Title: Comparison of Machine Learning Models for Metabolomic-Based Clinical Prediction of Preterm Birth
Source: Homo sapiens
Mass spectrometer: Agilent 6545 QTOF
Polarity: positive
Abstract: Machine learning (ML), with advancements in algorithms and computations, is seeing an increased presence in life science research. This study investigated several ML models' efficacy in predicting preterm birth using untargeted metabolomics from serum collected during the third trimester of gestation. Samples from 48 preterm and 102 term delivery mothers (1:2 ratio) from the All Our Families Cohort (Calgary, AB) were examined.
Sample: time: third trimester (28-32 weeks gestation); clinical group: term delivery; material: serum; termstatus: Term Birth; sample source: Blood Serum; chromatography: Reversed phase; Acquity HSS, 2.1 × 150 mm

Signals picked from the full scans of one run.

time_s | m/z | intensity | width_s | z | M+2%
588 | 273.110 | 3.7e3 | 4 | 1 | -
588 | 307.166 | 2.2e3 | 4 | 1 | -
588 | 327.213 | 1.1e3 | 3 | - | -
588 | 325.177 | 1.0e3 | 4 | - | -
588 | 417.263 | 3.4e3 | 14 | - | -
588 | 553.871 | 9.8e2 | 14 | 2 | -
588 | 528.409 | 7.4e2 | 9 | - | -
588 | 149.023 | 6.3e2 | 4 | - | -
588 | 556.350 | 1.9e3 | 14 | 2 | -
589 | 454.291 | 1.3e3 | 4 | 1 | -
589 | 347.161 | 9.5e2 | 4 | - | -
589 | 352.199 | 7.7e2 | 4 | - | -
590 | 347.182 | 9.6e2 | 10 | - | -
590 | 768.514 | 8.7e2 | 12 | - | -
590 | 534.337 | 2.8e3 | 12 | - | -
590 | 279.195 | 2.5e3 | 4 | 1 | -
590 | 202.591 | 6.9e2 | 4 | - | -
590 | 392.772 | 5.3e2 | 11 | - | -
591 | 531.859 | 1.2e3 | 11 | 2 | -
591 | 295.189 | 8.1e2 | 4 | - | -
591 | 391.164 | 7.5e2 | 4 | - | -
591 | 767.511 | 2.7e3 | 12 | - | -
591 | 395.250 | 3.2e3 | 10 | 2 | -
591 | 534.838 | 1.6e3 | 10 | 2 | -
591 | 263.198 | 1.4e3 | 5 | - | -
591 | 319.224 | 9.1e2 | 14 | - | -
591 | 762.555 | 4.9e2 | 13 | - | -
592 | 737.500 | 1.6e3 | 8 | 1 | -
592 | 437.193 | 6.3e2 | 10 | - | -
593 | 501.333 | 5.1e2 | 12 | - | -
594 | 339.213 | 2.0e3 | 3 | 1 | -
594 | 512.323 | 3.6e3 | 12 | - | -
594 | 267.647 | 3.4e3 | 4 | 2 | -
594 | 510.347 | 7.7e2 | 12 | - | -
595 | 512.825 | 1.8e3 | 14 | - | -
595 | 373.237 | 7.9e2 | 7 | - | -
596 | 509.845 | 1.4e3 | 12 | - | -
596 | 381.224 | 7.5e2 | 6 | - | -
596 | 513.326 | 6.7e2 | 15 | - | -
597 | 218.106 | 9.8e2 | 4 | - | -
597 | 337.176 | 7.6e2 | 4 | - | -
597 | 315.195 | 2.6e3 | 3 | 1 | -
597 | 317.208 | 8.3e2 | 8 | - | -
597 | 236.095 | 7.4e2 | 5 | - | -
597 | 619.304 | 6.0e2 | 3 | - | -
597 | 332.137 | 1.7e3 | 3 | 1 | 29
597 | 718.529 | 8.0e2 | 10 | 1 | -
597 | 643.284 | 5.8e2 | 2 | - | -
597 | 133.930 | 5.0e2 | 5 | - | -
598 | 489.339 | 3.2e3 | 8 | 1 | -
598 | 274.180 | 2.8e3 | 4 | 1 | -
598 | 349.168 | 2.1e3 | 3 | 2 | -
598 | 400.125 | 2.0e3 | 3 | 1 | 28
598 | 368.219 | 1.6e3 | 3 | 1 | -
598 | 421.746 | 1.0e3 | 4 | 2 | -
598 | 350.168 | 8.2e2 | 3 | - | -
598 | 203.107 | 8.1e2 | 5 | - | -
598 | 310.668 | 6.4e2 | 2 | - | -
598 | 177.080 | 6.0e2 | 4 | - | -
598 | 107.966 | 5.8e2 | 14 | - | -
598 | 641.287 | 5.7e2 | 2 | - | -
598 | 215.106 | 3.2e3 | 5 | 2 | -
598 | 197.593 | 1.2e3 | 4 | - | -
598 | 449.148 | 1.1e3 | 6 | 1 | -
598 | 142.976 | 6.2e2 | 11 | - | -
598 | 451.265 | 5.9e2 | 4 | - | -
598 | 101.949 | 5.8e2 | 19 | - | -
598 | 393.158 | 3.6e3 | 4 | 1 | -
598 | 332.221 | 3.3e3 | 4 | 1 | -
598 | 328.179 | 3.2e3 | 4 | 2 | -
598 | 161.096 | 2.7e3 | 5 | 1 | -
598 | 670.315 | 2.2e3 | 3 | 1 | -
598 | 724.488 | 1.5e3 | 10 | - | -
598 | 269.138 | 1.1e3 | 4 | - | -
598 | 546.354 | 1.1e3 | 4 | - | -
598 | 297.240 | 1.0e3 | 3 | - | -
598 | 165.054 | 8.3e2 | 6 | - | -
598 | 482.754 | 6.7e2 | 3 | 2 | -
598 | 253.143 | 6.3e2 | 5 | - | -
598 | 651.911 | 5.7e2 | 9 | - | -
598 | 410.147 | 5.4e2 | 4 | - | -
599 | 194.593 | 3.1e3 | 5 | 2 | -
599 | 206.101 | 3.1e3 | 5 | 2 | -
599 | 370.258 | 2.3e3 | 4 | 1 | -
599 | 209.117 | 1.1e3 | 4 | - | -
599 | 359.218 | 7.9e2 | 4 | - | -
599 | 221.117 | 7.1e2 | 5 | - | -
599 | 345.166 | 6.9e2 | 3 | - | -
599 | 639.385 | 6.1e2 | 4 | - | -
599 | 174.080 | 4.9e2 | 4 | - | -
599 | 115.964 | 1.8e3 | 212 | - | -
599 | 237.111 | 8.7e2 | 4 | - | -
599 | 408.122 | 7.3e2 | 5 | - | -
599 | 363.156 | 6.3e2 | 5 | - | -
600 | 651.409 | 7.0e2 | 11 | - | -
600 | 319.185 | 6.2e2 | 5 | - | -
600 | 570.356 | 5.7e2 | 6 | - | -
600 | 488.334 | 8.5e2 | 10 | - | -
600 | 629.898 | 7.8e2 | 10 | - | -
601 | 305.208 | 1.1e3 | 10 | - | -
601 | 351.213 | 8.4e2 | 5 | - | -
601 | 437.212 | 5.9e2 | 3 | - | -
601 | 487.832 | 1.6e3 | 13 | - | -
601 | 369.202 | 5.2e2 | 4 | - | -
601 | 295.225 | 5.0e2 | 4 | - | -
602 | 476.274 | 3.6e3 | 4 | 1 | -
602 | 400.721 | 1.0e3 | 3 | 2 | -
602 | 357.201 | 7.1e2 | 4 | - | -
602 | 351.182 | 5.3e2 | 6 | - | -
602 | 277.216 | 5.2e2 | 4 | - | -
602 | 498.255 | 5.1e2 | 4 | - | -
602 | 539.318 | 3.7e3 | 5 | 1 | 8
602 | 246.624 | 9.3e2 | 5 | 2 | -
602 | 495.292 | 6.8e2 | 3 | - | -
602 | 490.812 | 2.1e3 | 12 | 2 | -
602 | 629.396 | 1.1e3 | 12 | - | -
602 | 269.208 | 8.4e2 | 11 | - | -
603 | 328.195 | 5.3e2 | 4 | - | -
603 | 607.885 | 8.7e2 | 12 | - | -
603 | 261.182 | 8.1e2 | 7 | - | -
603 | 339.192 | 6.9e2 | 6 | - | -
604 | 465.820 | 1.7e3 | 13 | - | -
604 | 674.503 | 8.3e2 | 10 | 1 | -
604 | 479.320 | 5.9e2 | 13 | 2 | -
604 | 457.306 | 5.5e2 | 11 | - | -
604 | 327.193 | 2.5e3 | 5 | - | -
604 | 604.906 | 5.6e2 | 13 | - | -
604 | 429.143 | 5.0e2 | 4 | - | -
604 | 91.007 | 9.4e2 | 24 | - | -
605 | 607.383 | 1.5e3 | 11 | 1 | -
605 | 329.208 | 7.0e2 | 5 | - | -
605 | 202.591 | 5.5e2 | 4 | - | -
605 | 279.194 | 5.2e2 | 7 | - | -
605 | 466.321 | 8.7e2 | 13 | - | -
606 | 140.068 | 1.6e3 | 8 | - | -
606 | 467.261 | 3.5e3 | 6 | 1 | -
607 | 580.291 | 1.2e3 | 7 | 1 | -
607 | 295.644 | 7.8e2 | 6 | - | -
607 | 296.146 | 8.4e2 | 6 | - | -
607 | 913.604 | 6.0e2 | 10 | 1 | -
607 | 526.302 | 5.7e2 | 4 | - | -
607 | 962.591 | 5.7e2 | 3 | - | -
607 | 595.256 | 5.4e2 | 6 | - | -
607 | 586.308 | 2.1e3 | 5 | 1 | -
607 | 297.146 | 1.9e3 | 7 | 2 | -
607 | 765.986 | 1.4e3 | 3 | 2 | -
607 | 603.297 | 1.2e3 | 5 | 1 | -
607 | 524.298 | 8.6e2 | 4 | 2 | -
607 | 276.633 | 5.7e2 | 8 | - | -
607 | 762.978 | 5.0e2 | 3 | 2 | -
607 | 269.643 | 4.9e2 | 5 | - | -
607 | 313.670 | 4.8e2 | 6 | - | -
608 | 991.670 | 2.1e3 | 3 | 1 | -
608 | 534.293 | 9.1e2 | 4 | 1 | -
608 | 522.796 | 5.4e2 | 4 | 2 | -
608 | 298.145 | 7.7e2 | 7 | 2 | -
608 | 576.278 | 7.2e2 | 6 | - | -
608 | 516.315 | 7.0e2 | 5 | - | -
608 | 292.654 | 1.3e3 | 7 | 2 | -
608 | 445.312 | 7.7e2 | 7 | - | -
609 | 540.318 | 8.4e2 | 5 | 2 | -
609 | 267.172 | 3.2e3 | 4 | 1 | -
609 | 98.984 | 1.3e3 | 4 | - | -
610 | 585.872 | 1.0e3 | 15 | 2 | -
610 | 583.395 | 5.4e2 | 14 | - | -
610 | 312.229 | 5.3e2 | 5 | - | -
611 | 636.436 | 1.2e3 | 10 | - | -
611 | 869.578 | 8.9e2 | 12 | 1 | -
612 | 585.370 | 2.0e3 | 13 | - | -
612 | 582.893 | 8.5e2 | 15 | - | -
612 | 663.427 | 5.0e2 | 7 | - | -
613 | 435.294 | 6.0e2 | 12 | - | -
613 | 371.096 | 9.2e2 | 3 | - | -
614 | 563.859 | 1.4e3 | 11 | - | -
614 | 369.098 | 1.3e3 | 4 | - | -
614 | 392.174 | 5.2e2 | 4 | - | -
614 | 343.224 | 2.3e3 | 4 | 1 | -
614 | 630.477 | 7.2e2 | 11 | - | -
615 | 446.786 | 1.8e3 | 12 | - | -
615 | 544.336 | 1.0e3 | 6 | 1 | -
615 | 564.360 | 5.8e2 | 11 | - | -
615 | 92.503 | 4.9e2 | 166 | - | -
615 | 522.354 | 3.3e3 | 5 | 1 | -
615 | 319.224 | 2.2e3 | 5 | 1 | -
615 | 443.807 | 1.5e3 | 12 | 2 | -
615 | 560.879 | 1.1e3 | 11 | - | -
615 | 280.654 | 9.0e2 | 5 | 2 | -
616 | 563.357 | 2.6e3 | 11 | - | -
617 | 345.166 | 8.1e2 | 4 | - | -
617 | 287.198 | 7.3e2 | 4 | - | -
617 | 561.381 | 5.9e2 | 13 | - | -
617 | 384.214 | 5.3e2 | 2 | - | -
618 | 204.138 | 1.5e3 | 4 | - | -
618 | 422.295 | 6.9e2 | 10 | - | -
618 | 826.556 | 5.9e2 | 12 | - | -
618 | 538.867 | 1.2e3 | 13 | - | -
619 | 825.553 | 1.4e3 | 11 | - | -
619 | 421.794 | 1.4e3 | 10 | - | -
619 | 425.276 | 5.3e2 | 12 | - | -
620 | 427.244 | 4.9e2 | 6 | - | -
